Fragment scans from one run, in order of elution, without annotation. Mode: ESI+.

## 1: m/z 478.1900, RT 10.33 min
119.0027 ... 66
120.0116 ... 38
121.0119 ... 11
133.0045 ... 9
173.0280 ... 7
180.0595 ... 5
223.1651 ... 6
225.1284 ... 5
251.0827 ... 18
252.1178 ... 11
253.0732 ... 15
267.0480 ... 6
268.0480 ... 7
269.1605 ... 9
279.1628 ... 7
280.1241 ... 12
281.1622 ... 13
298.0967 ... 6
328.1118 ... 11
340.0565 ... 5
344.1111 ... 9
357.1358 ... 10
358.1357 ... 15
413.2051 ... 6
414.2285 ... 5
415.1556 ... 31
422.1850 ... 7
429.3388 ... 6
430.3098 ... 9
432.1667 ... 100
442.2679 ... 6
443.3273 ... 7
460.0788 ... 67
461.1711 ... 61
461.9995 ... 6
469.7114 ... 8

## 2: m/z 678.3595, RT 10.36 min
184.0172 ... 10
493.2431 ... 17
643.2909 ... 7
660.2479 ... 14
661.4030 ... 100

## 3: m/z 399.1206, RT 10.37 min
119.0849 ... 13
213.0534 ... 100
399.1207 ... 98

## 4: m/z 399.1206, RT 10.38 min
119.0449 ... 47
133.0312 ... 12
187.1089 ... 20
195.0759 ... 9
213.0273 ... 19
249.0907 ... 28
285.0974 ... 14
297.1507 ... 43
299.1461 ... 27
329.1220 ... 16
339.1806 ... 5
343.1651 ... 5
353.1933 ... 11
357.1507 ... 6
361.3271 ... 4
363.2506 ... 10
369.1902 ... 5
371.1460 ... 7
381.2126 ... 99
382.2189 ... 8
399.1209 ... 100

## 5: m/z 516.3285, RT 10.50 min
102.1272 ... 100
138.0541 ... 10

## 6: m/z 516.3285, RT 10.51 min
138.0753 ... 10
293.2397 ... 8
375.2418 ... 17
382.2380 ... 6
415.2242 ... 13
460.2195 ... 12
470.3071 ... 9
481.2706 ... 27
486.2482 ... 15
498.2454 ... 44
499.2613 ... 100

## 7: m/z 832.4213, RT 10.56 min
267.1122 ... 9
281.0186 ... 9
283.1689 ... 9
355.0453 ... 15
371.1311 ... 8
383.2128 ... 10
415.2234 ... 11
432.3264 ... 9
437.2214 ... 20
438.2251 ... 36
503.1918 ... 9
621.5588 ... 11
640.4140 ... 9
647.5889 ... 100
701.8903 ... 12
714.5282 ... 11
718.3173 ... 12
723.5833 ... 14
734.6154 ... 12
740.9627 ... 26
745.4815 ... 37
747.3195 ... 11
751.3090 ... 10
754.6026 ... 8
769.5004 ... 17
779.4836 ... 23
785.6561 ... 12
788.5616 ... 18
796.4478 ... 11
797.4803 ... 91
803.1132 ... 9
805.9607 ... 11
807.7844 ... 9
814.2762 ... 80
815.4783 ... 79
816.6854 ... 14

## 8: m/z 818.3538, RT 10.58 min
421.2382 ... 5
619.5231 ... 12
633.6084 ... 13
653.3392 ... 7
729.3911 ... 15
783.3113 ... 100
800.1935 ... 9
801.3173 ... 8

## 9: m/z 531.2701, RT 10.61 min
119.0036 ... 32
132.9739 ... 30
217.0306 ... 6
235.0649 ... 65
237.0978 ... 9
243.0465 ... 31
247.0784 ... 5
261.0520 ... 11
279.0318 ... 17
295.0424 ... 4
307.0477 ... 70
397.1430 ... 53
411.1346 ... 100

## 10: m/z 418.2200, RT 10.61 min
119.0849 ... 100
120.0883 ... 94
121.0916 ... 29

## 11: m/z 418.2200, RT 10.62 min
119.0463 ... 100
120.0252 ... 99
121.0279 ... 33
122.0938 ... 6
126.9817 ... 7
128.0071 ... 5
128.9893 ... 4
132.9977 ... 5
134.0177 ... 4
279.0691 ... 7
280.0857 ... 8
296.0770 ... 7
297.0986 ... 25
298.0960 ... 28
400.2933 ... 4

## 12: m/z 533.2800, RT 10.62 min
119.0849 ... 100
120.0882 ... 53
121.0914 ... 8
133.0641 ... 11
134.0674 ... 5

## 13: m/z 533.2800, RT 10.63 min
119.0277 ... 52
120.0283 ... 23
133.0045 ... 38
134.0051 ... 23
135.0716 ... 5
157.0335 ... 8
199.0623 ... 5
217.0720 ... 5
218.0524 ... 5
235.1037 ... 54
236.1074 ... 69
237.1128 ... 30
238.1388 ... 7
243.0706 ... 28
244.0685 ... 30
245.0714 ... 15
247.0831 ... 8
248.0859 ... 7
261.0488 ... 10
262.0813 ... 12
263.0550 ... 5
279.0904 ... 16
280.0937 ... 16
281.0620 ... 7
307.0927 ... 49
308.0775 ... 68
309.0990 ... 33
397.1848 ... 20
398.1880 ... 60
399.1891 ... 35
411.1566 ... 30
412.1680 ... 100
413.1762 ... 79
473.1340 ... 6
515.2703 ... 38
516.2963 ... 13

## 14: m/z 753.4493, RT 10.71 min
233.0752 ... 23
279.1112 ... 19
293.2426 ... 29
338.1035 ... 13
339.1713 ... 97
365.1837 ... 8
392.3151 ... 10
393.2271 ... 17
437.1608 ... 26
529.1992 ... 6
541.6720 ... 10
560.2059 ... 6
564.2551 ... 6
568.4153 ... 9
619.2552 ... 6
639.3006 ... 10
651.3022 ... 7
653.3032 ... 8
655.5829 ... 17
659.3645 ... 7
667.3342 ... 6
672.1326 ... 5
677.3957 ... 7
693.4133 ... 65
697.2145 ... 7
698.5002 ... 7
700.2759 ... 7
707.2371 ... 27
709.3744 ... 11
710.2656 ... 5
717.1903 ... 11
718.3134 ... 23
721.4360 ... 5
723.3616 ... 11
735.4040 ... 95
736.4741 ... 100

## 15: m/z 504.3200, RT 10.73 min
363.2360 ... 8
415.1817 ... 19
430.2672 ... 5
448.1567 ... 6
458.2870 ... 4
459.3528 ... 7
460.3064 ... 5
469.2843 ... 30
486.2364 ... 28
487.2678 ... 100
495.2020 ... 4

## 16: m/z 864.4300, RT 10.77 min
333.1733 ... 6
354.2105 ... 6
359.1456 ... 6
422.3481 ... 6
449.4482 ... 10
481.3566 ... 9
528.1501 ... 6
589.2729 ... 7
597.3613 ... 7
604.3760 ... 10
605.4698 ... 8
653.5791 ... 100
654.8424 ... 10
667.3918 ... 8
676.5742 ... 8
679.5960 ... 73
689.4307 ... 8
704.6242 ... 7
722.8333 ... 9
728.3995 ... 8
729.5947 ... 11
751.4420 ... 6
758.4017 ... 11
764.4035 ... 7
777.5793 ... 7
795.4979 ... 6
808.5668 ... 7
811.5840 ... 10
818.3253 ... 14
820.6089 ... 6
828.5452 ... 9
829.4757 ... 37
834.6796 ... 8
844.1331 ... 7
846.4575 ... 80
847.4745 ... 81

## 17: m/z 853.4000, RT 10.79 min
437.1763 ... 74
438.1832 ... 100
439.1630 ... 75
654.6165 ... 13
668.5967 ... 4
835.4609 ... 6
836.4586 ... 11

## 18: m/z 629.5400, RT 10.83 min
203.1047 ... 5
267.2222 ... 6
269.2008 ... 4
270.1635 ... 5
271.1820 ... 11
289.2022 ... 8
341.2745 ... 100
342.2749 ... 84
343.2723 ... 50
345.2430 ... 36
555.5519 ... 5
573.3443 ... 4
611.4011 ... 12
612.2221 ... 16

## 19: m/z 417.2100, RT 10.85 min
119.0849 ... 100
120.0882 ... 66
121.0915 ... 15

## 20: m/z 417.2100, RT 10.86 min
119.0412 ... 100
120.0336 ... 71
121.0204 ... 21
126.9685 ... 8
133.0038 ... 5
278.0511 ... 5
279.0409 ... 8
295.0738 ... 5
296.0643 ... 20
297.0625 ... 28

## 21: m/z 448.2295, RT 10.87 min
297.0752 ... 5
391.1685 ... 5
392.0946 ... 17
413.1010 ... 5
430.1290 ... 14
431.1826 ... 100
432.0903 ... 5

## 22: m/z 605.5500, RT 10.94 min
135.0241 ... 3
137.0523 ... 2
149.0623 ... 2
151.0300 ... 2
165.1123 ... 2
247.1898 ... 7
249.1900 ... 4
265.1916 ... 34
266.1723 ... 3
267.2227 ... 13
321.2268 ... 6
323.2406 ... 2
341.3344 ... 2
491.1013 ... 5
494.2437 ... 5
531.4482 ... 8
549.3968 ... 2
570.3557 ... 4
587.2584 ... 6
588.3898 ... 10
605.5525 ... 100

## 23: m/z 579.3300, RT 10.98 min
394.1723 ... 7
544.2664 ... 100
562.2665 ... 19

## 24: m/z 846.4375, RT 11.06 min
415.1772 ... 100
432.1976 ... 28
661.6740 ... 6
828.7197 ... 10

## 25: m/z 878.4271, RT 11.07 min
291.9313 ... 8
301.9432 ... 17
319.1453 ... 20
344.9997 ... 10
363.2492 ... 15
367.7178 ... 22
554.1976 ... 12
626.2820 ... 10
627.4291 ... 13
638.2367 ... 21
648.1930 ... 11
663.7974 ... 15
679.5873 ... 8
693.6114 ... 13
709.7654 ... 13
720.6856 ... 17
729.4324 ... 19
743.4144 ... 10
744.4259 ... 18
745.4033 ... 10
771.4512 ... 17
773.1893 ... 23
784.4000 ... 11
789.4035 ... 10
791.5229 ... 10
814.7938 ... 20
818.6746 ... 16
822.6630 ... 17
824.4639 ... 20
825.1025 ... 8
832.3688 ... 19
834.5541 ... 21
843.5216 ... 100
860.5094 ... 76
861.5097 ... 73
878.4141 ... 63

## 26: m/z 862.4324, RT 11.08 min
295.2405 ... 8
331.2035 ... 9
448.4459 ... 7
496.2670 ... 14
501.5386 ... 5
537.5163 ... 7
547.3308 ... 5
550.3004 ... 6
551.6037 ... 5
556.3761 ... 6
561.5581 ... 5
589.3885 ... 6
651.6336 ... 38
655.7886 ... 5
657.6511 ... 7
662.4041 ... 9
676.9258 ... 35
677.6762 ... 100
678.3654 ... 5
682.5911 ... 6
694.3204 ... 8
697.3816 ... 7
719.4848 ... 9
725.3733 ... 8
730.6335 ... 5
760.5522 ... 14
765.0114 ... 6
774.5756 ... 9
775.6055 ... 32
792.3811 ... 6
806.4399 ... 15
809.2604 ... 9
818.5447 ... 9
827.4118 ... 56
844.4136 ... 37
845.4802 ... 21

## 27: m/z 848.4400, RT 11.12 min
221.9807 ... 14
415.1301 ... 71
416.1736 ... 100
417.1588 ... 67
432.2018 ... 13
433.3284 ... 18
434.3094 ... 14
533.3505 ... 8
627.6071 ... 7
649.5088 ... 23
663.5391 ... 9
715.3163 ... 6
747.4826 ... 49
750.6273 ... 7
767.1965 ... 7
793.5682 ... 4
812.3567 ... 4
813.4184 ... 11
830.3562 ... 11
831.3007 ... 13
848.4481 ... 11

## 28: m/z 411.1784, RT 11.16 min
111.0191 ... 9
133.0250 ... 100
243.0562 ... 28
261.0808 ... 36
277.0954 ... 10
393.2098 ... 21

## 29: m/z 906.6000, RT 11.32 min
286.1393 ... 6
313.2413 ... 8
465.7188 ... 5
503.0896 ... 8
534.0397 ... 8
548.2271 ... 6
587.3528 ... 7
601.4711 ... 9
605.5453 ... 100
620.1592 ... 10
645.4117 ... 6
648.6463 ... 8
715.4308 ... 6
721.7066 ... 22
722.3529 ... 8
755.4197 ... 5
758.4034 ... 7
759.3699 ... 5
760.2980 ... 5
770.1039 ... 12
773.3926 ... 13
788.7629 ... 8
789.4584 ... 6
805.3862 ... 5
819.6567 ... 20
823.5004 ... 6
835.5588 ... 5
838.5078 ... 12
846.8394 ... 12
850.4580 ... 11
851.3537 ... 13
862.3655 ... 17
871.3331 ... 16
884.4565 ... 7
888.4899 ... 64
889.4709 ... 49

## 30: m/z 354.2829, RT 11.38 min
103.0622 ... 100
175.0485 ... 80
337.1181 ... 49

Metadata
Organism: Homo sapiens
Instrument: LTQ Orbitrap Velos
Preparation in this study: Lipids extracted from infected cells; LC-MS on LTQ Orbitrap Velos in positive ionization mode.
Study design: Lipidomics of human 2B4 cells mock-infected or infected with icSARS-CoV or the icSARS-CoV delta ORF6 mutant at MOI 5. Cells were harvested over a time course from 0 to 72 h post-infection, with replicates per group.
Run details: dose: MOI 5; strain: 2B4; time: 36 h post-infection; treatment: mock infection; material: cells; method: lipidomics, positive ionization, LTQ Orbitrap Velos
Dataset: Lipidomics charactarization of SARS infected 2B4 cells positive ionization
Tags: proteomics
Accession: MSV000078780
